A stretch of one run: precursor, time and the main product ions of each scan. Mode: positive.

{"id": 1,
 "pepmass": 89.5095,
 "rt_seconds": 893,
 "moz": [78.0019, 86.0089, 87.0066],
 "rel_int": [77, 91, 1000]}

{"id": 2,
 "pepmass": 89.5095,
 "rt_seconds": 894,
 "moz": [78.0028, 86.0091, 87.0067],
 "rel_int": [76, 71, 1000]}

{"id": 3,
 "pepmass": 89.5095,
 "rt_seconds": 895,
 "moz": [78.0017, 86.0094, 87.0065],
 "rel_int": [58, 63, 1000]}

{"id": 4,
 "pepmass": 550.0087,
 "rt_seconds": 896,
 "moz": [115.9611, 133.9719, 525.9927, 526.5003, 526.9929, 527.4978, 527.9935, 537.0018, 538.5081, 539.5056],
 "rel_int": [152, 202, 47, 58, 1000, 182, 71, 75, 75, 40]}

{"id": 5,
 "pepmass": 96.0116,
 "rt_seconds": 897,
 "moz": [78.0013, 82.9995, 85.0064, 86.0090, 87.0065, 90.9501, 96.0119],
 "rel_int": [78, 49, 31, 130, 1000, 98, 599]}

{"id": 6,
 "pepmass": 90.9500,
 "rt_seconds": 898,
 "moz": [78.0027, 82.9993, 87.0070, 88.0091, 90.9501],
 "rel_int": [63, 37, 1000, 35, 292]}

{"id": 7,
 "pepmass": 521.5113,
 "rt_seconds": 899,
 "moz": [243.9422, 451.4977, 460.8927, 493.3118, 498.4946, 499.1047, 501.1208, 507.5040, 508.0013, 508.0469],
 "rel_int": [166, 181, 159, 159, 1000, 250, 397, 603, 288, 153]}

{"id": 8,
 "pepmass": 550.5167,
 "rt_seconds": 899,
 "moz": [115.9614, 133.9695, 526.9919, 527.4987, 529.4977, 537.5094, 538.5042, 539.0040, 539.5006, 540.5025],
 "rel_int": [222, 176, 1000, 272, 105, 108, 854, 146, 93, 145]}

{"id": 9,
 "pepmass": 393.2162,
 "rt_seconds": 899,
 "moz": [149.0228, 256.0761, 278.1042, 311.1630, 329.1785, 334.1556, 336.1774, 347.1861, 354.1836, 365.1990],
 "rel_int": [188, 376, 171, 188, 406, 188, 363, 1000, 184, 214]}

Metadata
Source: Mus musculus
Acquired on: maXis
Study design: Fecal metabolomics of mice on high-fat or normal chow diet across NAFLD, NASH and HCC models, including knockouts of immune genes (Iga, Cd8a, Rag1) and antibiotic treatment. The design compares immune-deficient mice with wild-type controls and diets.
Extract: ethanol-water (9:1)
Time: 11 months
Health: Colon, NASH, obese, CD8KO
Treatment: high-fat diet
Antibiotics: none
Genotype: Cd8a knockout
Material: feces
Strain: C57Bl/6
Method: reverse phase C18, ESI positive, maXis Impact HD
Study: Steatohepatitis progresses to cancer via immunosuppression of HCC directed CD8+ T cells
